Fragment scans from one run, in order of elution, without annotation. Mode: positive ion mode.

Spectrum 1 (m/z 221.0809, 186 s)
95.0858 (1), 119.0854 (1), 161.1326 (1), 162.0676 (1), 174.9850 (2), 177.0908 (1), 193.0860 (1), 203.0703 (4), 206.0572 (22), 207.0608 (2), 221.0806 (100)

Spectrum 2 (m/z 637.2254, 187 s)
114.0914 (5), 395.1099 (7), 410.1334 (31), 411.1368 (5), 425.1199 (28), 426.1248 (5), 440.1437 (100), 441.1482 (19), 637.2248 (15)

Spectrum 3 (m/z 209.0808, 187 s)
55.0186 (14), 65.0392 (6), 75.0446 (10), 85.0289 (8), 91.0546 (18), 93.0339 (34), 93.0702 (19), 95.0495 (9), 97.0651 (9), 103.0545 (10), 106.0415 (59), 107.0857 (7), 121.0649 (75), 121.1011 (5), 125.0597 (26), 134.0362 (9), 135.0807 (6), 137.0601 (5), 139.0754 (7), 145.0281 (6), 148.0518 (6), 149.0596 (100), 150.0630 (8), 151.1116 (15), 153.0546 (7), 153.0908 (20), 163.0748 (6), 163.1479 (8), 177.0545 (32), 181.0857 (15), 185.9274 (11), 186.9268 (8), 191.0699 (7), 191.1431 (10), 203.9381 (25), 209.0795 (10)

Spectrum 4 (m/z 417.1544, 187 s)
107.0492 (4), 131.0491 (9), 145.0648 (4), 163.0752 (9), 167.0701 (100), 168.0734 (6), 173.0596 (26), 181.0493 (58), 182.0529 (5), 191.0700 (33), 192.0736 (4), 205.0854 (5), 233.0800 (5)

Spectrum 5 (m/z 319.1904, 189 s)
69.0704 (33), 81.0702 (33), 93.0702 (57), 95.0858 (35), 97.0651 (36), 105.0700 (44), 107.0858 (41), 109.0651 (30), 109.1014 (23), 119.0857 (48), 121.0648 (23), 121.1013 (38), 131.0855 (42), 133.1009 (32), 143.0854 (35), 145.1010 (60), 147.0804 (20), 147.1168 (25), 157.1010 (57), 159.1167 (28), 161.0957 (22), 171.1167 (100), 173.1318 (31), 175.1114 (21), 185.1321 (38), 187.1116 (28), 187.1485 (19), 195.1161 (21), 199.1483 (22), 201.1270 (31), 213.1271 (27), 215.1425 (23), 227.1782 (20), 255.1742 (24), 273.1841 (24), 283.2047 (26)

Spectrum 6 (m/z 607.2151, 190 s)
114.0914 (4), 169.0488 (4), 395.1095 (23), 410.1330 (100), 411.1362 (14)

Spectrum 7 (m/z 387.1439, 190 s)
114.0914 (4), 131.0491 (7), 137.0596 (100), 138.0629 (6), 151.0387 (17), 163.0753 (6), 167.0700 (12), 173.0596 (5), 181.0493 (26), 191.0699 (26), 205.0859 (3)

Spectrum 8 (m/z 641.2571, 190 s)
114.0914 (11), 189.0519 (59), 190.0551 (3), 202.0598 (4), 216.0755 (5), 217.0825 (4), 219.0622 (4), 232.0700 (7), 233.0781 (100), 234.0853 (47), 235.0902 (6), 247.0936 (64), 248.0970 (4), 399.1407 (32), 400.1441 (4), 413.1563 (78), 414.1609 (12), 429.1521 (15), 430.1540 (4), 444.1748 (22), 445.1799 (5), 641.2564 (8)

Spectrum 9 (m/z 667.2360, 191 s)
114.0915 (11), 203.0668 (5), 205.0471 (12), 219.0622 (6), 230.0540 (5), 425.1196 (32), 426.1227 (7), 440.1431 (100), 441.1503 (19), 456.1379 (6), 667.2377 (16)

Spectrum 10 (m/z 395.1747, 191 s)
98.0967 (100), 99.0999 (5), 182.1537 (17), 311.1166 (51), 312.1192 (7), 395.1741 (3)

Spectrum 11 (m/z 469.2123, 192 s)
176.0704 (4), 188.0703 (10), 210.0909 (4), 228.1015 (100), 229.1049 (12), 238.0859 (7), 242.1172 (33), 243.1204 (4), 252.1013 (9), 413.1492 (4)

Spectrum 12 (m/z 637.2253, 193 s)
114.0916 (7), 189.0517 (4), 311.2928 (6), 410.1332 (14), 411.1354 (3), 425.1199 (32), 426.1218 (4), 439.1336 (4), 440.1436 (100), 441.1471 (19), 637.2250 (12)

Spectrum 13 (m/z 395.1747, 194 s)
63.9215 (4), 98.0967 (100), 99.0998 (4), 114.0914 (4), 182.1536 (17), 311.1165 (50), 312.1194 (7)

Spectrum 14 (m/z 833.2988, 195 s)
175.0363 (100), 176.0401 (4), 205.0471 (11), 439.1338 (5), 440.1411 (6), 453.1508 (16), 635.2081 (3), 833.2966 (3)

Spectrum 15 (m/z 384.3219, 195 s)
74.0970 (5), 96.0810 (5), 114.0915 (100), 115.0947 (5), 169.1694 (4), 170.1537 (52), 171.1571 (4), 187.1803 (23), 209.1647 (7), 282.2541 (5), 283.2373 (17), 300.2640 (10)

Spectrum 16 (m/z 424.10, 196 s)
288.0261 (7), 303.0495 (6), 304.0561 (5), 316.0210 (60), 317.0243 (21), 318.0274 (3), 331.0444 (100), 332.0478 (40), 333.0503 (5), 359.0396 (5)

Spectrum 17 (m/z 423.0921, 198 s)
114.0914 (18), 187.0595 (6), 209.0441 (11), 233.0438 (14), 261.0381 (8), 275.0544 (12), 276.0622 (22), 279.0862 (13), 288.0244 (6), 289.0330 (10), 291.0855 (13), 295.0434 (7), 303.0497 (10), 304.0567 (50), 305.0612 (9), 307.0802 (19), 316.0206 (54), 317.0234 (7), 319.0804 (25), 320.0518 (6), 331.0442 (100), 332.0478 (12), 335.0744 (13), 345.0611 (17), 359.0388 (6), 363.0702 (9)

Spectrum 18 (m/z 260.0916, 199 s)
63.9440 (5), 63.9478 (2), 81.0702 (1), 105.0699 (1), 107.0856 (1), 119.0856 (1), 121.1011 (1), 131.0854 (1), 145.1007 (1), 157.1019 (1), 192.9619 (2), 193.9697 (1), 214.0498 (1), 216.0649 (1), 227.0576 (2), 230.0440 (5), 244.0593 (4), 245.0676 (17), 246.0710 (1), 260.0912 (100)

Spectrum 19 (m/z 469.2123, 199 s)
176.0706 (4), 188.0703 (12), 210.0910 (4), 228.1016 (100), 229.1050 (11), 238.0859 (7), 242.1171 (32), 243.1210 (4), 252.1016 (8), 413.1507 (3)

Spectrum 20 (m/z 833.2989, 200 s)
175.0364 (100), 176.0400 (5), 205.0470 (11), 429.1527 (4), 439.1368 (4), 440.1424 (6), 453.1510 (18), 454.1564 (4), 635.2035 (4)

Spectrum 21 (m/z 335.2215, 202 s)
81.0705 (14), 83.0497 (22), 95.0861 (17), 105.0700 (16), 107.0859 (19), 119.0857 (21), 123.0804 (43), 131.0856 (29), 133.1011 (18), 137.0957 (16), 143.0854 (20), 145.1010 (18), 147.1167 (19), 149.0956 (14), 151.0753 (100), 157.1010 (24), 171.1170 (19), 175.1118 (13), 183.1171 (18), 185.1323 (19), 197.1327 (26), 199.1117 (16), 199.1478 (12), 201.1277 (17), 211.1476 (16), 225.1274 (21), 239.1422 (15), 253.1946 (67), 254.1985 (12), 271.2051 (19), 275.1635 (15), 281.1897 (99), 282.1932 (16), 299.2001 (76), 317.1737 (16), 317.2107 (13)

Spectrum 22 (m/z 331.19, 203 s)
69.0704 (5), 93.0702 (5), 95.0494 (7), 95.0859 (9), 105.0703 (9), 107.0495 (13), 107.0858 (53), 109.1013 (9), 119.0856 (7), 121.0648 (3), 121.1014 (6), 123.0805 (8), 133.1012 (7), 135.0804 (100), 136.0837 (7), 145.1008 (7), 149.0958 (3), 161.0960 (3), 163.0752 (18), 173.0960 (7), 175.1115 (9), 177.0544 (7), 187.1116 (7), 189.0909 (7), 199.1119 (5), 203.1067 (10), 215.1060 (8), 227.1066 (3), 231.1011 (10), 245.1171 (11), 267.1731 (5), 285.1852 (4), 285.8523 (6), 313.1781 (7), 331.1899 (42)

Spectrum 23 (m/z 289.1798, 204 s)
81.0704 (1), 83.0860 (1), 93.0700 (1), 95.0858 (2), 105.0700 (2), 107.0855 (2), 109.1011 (2), 111.0806 (1), 119.0858 (2), 121.1011 (3), 123.0806 (4), 123.1168 (1), 131.0855 (2), 133.1009 (1), 135.0441 (9), 137.0963 (4), 145.1012 (2), 147.1168 (2), 159.1166 (1), 161.0603 (2), 161.0956 (1), 169.1001 (1), 173.0962 (2), 173.1323 (2), 183.1165 (1), 185.0959 (15), 186.0993 (1), 187.1116 (2), 199.1120 (1), 201.1280 (1), 211.1112 (2), 225.1629 (1), 243.1747 (1), 253.1582 (2), 271.1695 (1), 289.1794 (100)

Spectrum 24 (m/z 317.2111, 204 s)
63.9421 (14), 83.0495 (8), 93.0703 (6), 95.0859 (10), 105.0701 (9), 107.0856 (12), 119.0856 (9), 121.1012 (7), 123.0805 (13), 131.0855 (11), 133.1013 (10), 137.0960 (100), 138.0993 (7), 145.1013 (8), 147.1167 (9), 151.0752 (33), 157.1008 (9), 159.1171 (6), 161.0958 (10), 171.1169 (11), 175.1111 (7), 183.1164 (9), 189.1271 (6), 197.1324 (10), 199.1117 (13), 201.1272 (6), 211.1481 (7), 215.1421 (8), 217.1221 (17), 225.1280 (6), 239.1428 (7), 253.1949 (13), 271.2044 (6), 281.1897 (20), 299.2003 (20), 317.2102 (22)

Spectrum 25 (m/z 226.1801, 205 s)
55.0549 (20), 57.0706 (18), 67.0548 (23), 69.0704 (30), 71.0497 (6), 71.0861 (13), 79.0547 (11), 81.0703 (63), 83.0860 (72), 85.0653 (7), 86.0604 (8), 93.0703 (25), 95.0859 (54), 97.0651 (16), 97.1015 (43), 100.0760 (16), 107.0858 (43), 109.1014 (12), 110.0966 (12), 111.0807 (17), 114.0915 (15), 121.1012 (35), 124.1122 (18), 125.0961 (11), 128.1070 (6), 131.0855 (8), 135.1168 (10), 138.1275 (12), 163.1480 (53), 164.1515 (7), 173.1324 (13), 180.1745 (100), 181.1585 (15), 181.1779 (12), 198.1852 (9), 226.1799 (29)

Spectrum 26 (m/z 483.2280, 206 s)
176.0704 (5), 188.0704 (13), 228.1016 (3), 242.1172 (100), 243.1207 (12), 252.1015 (20), 427.1646 (5)

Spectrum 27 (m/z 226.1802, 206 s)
55.0549 (31), 57.0706 (26), 67.0548 (27), 69.0704 (41), 71.0861 (18), 79.0547 (14), 81.0703 (78), 83.0860 (95), 84.0892 (13), 85.0652 (10), 86.0605 (12), 93.0703 (30), 95.0859 (66), 96.0890 (10), 97.0651 (25), 97.1015 (58), 100.0761 (17), 107.0858 (53), 108.0892 (10), 109.1014 (16), 110.0968 (11), 111.0807 (23), 114.0915 (17), 121.1013 (46), 124.1121 (17), 125.0962 (11), 131.0856 (12), 135.1169 (12), 138.1276 (15), 163.1479 (55), 164.1514 (19), 173.1323 (13), 180.1745 (100), 181.1586 (13), 181.1779 (36), 226.1798 (27)

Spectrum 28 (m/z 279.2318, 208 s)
55.0549 (13), 57.0705 (9), 61.0113 (7), 67.0548 (68), 69.0704 (34), 71.0497 (7), 79.0546 (16), 81.0703 (95), 83.0859 (19), 85.0651 (7), 91.0545 (7), 93.0702 (27), 95.0858 (100), 97.0649 (10), 97.1014 (10), 105.0701 (9), 107.0857 (28), 109.1013 (48), 111.0806 (6), 119.0856 (13), 121.1012 (32), 123.1168 (24), 131.0856 (10), 133.1010 (13), 135.1166 (25), 137.1324 (11), 145.1012 (10), 147.1167 (12), 149.0231 (51), 149.1324 (12), 159.1166 (6), 161.1320 (9), 173.1326 (8), 243.2102 (6), 261.2208 (13), 279.2310 (11)

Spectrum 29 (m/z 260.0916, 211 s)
244.0598 (2), 245.0679 (40), 246.0714 (5), 260.0913 (100)

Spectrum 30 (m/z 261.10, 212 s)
216.0656 (4), 230.0446 (5), 244.0601 (7), 245.0679 (100), 246.0713 (34), 247.0733 (4)

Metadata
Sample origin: Euphorbiaceae
Acquired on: Q-Exactive Plus
Study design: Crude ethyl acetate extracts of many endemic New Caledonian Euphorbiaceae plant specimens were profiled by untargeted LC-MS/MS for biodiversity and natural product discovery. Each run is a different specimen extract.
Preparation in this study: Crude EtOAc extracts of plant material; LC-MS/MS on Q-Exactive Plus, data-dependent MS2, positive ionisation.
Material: plant crude extract
Extract: ethyl acetate
Setting: New Caledonia
Method: Q-Exactive Plus, ddMS2, positive mode
Study: New Caledonian Euphorbiaceae part2
Repository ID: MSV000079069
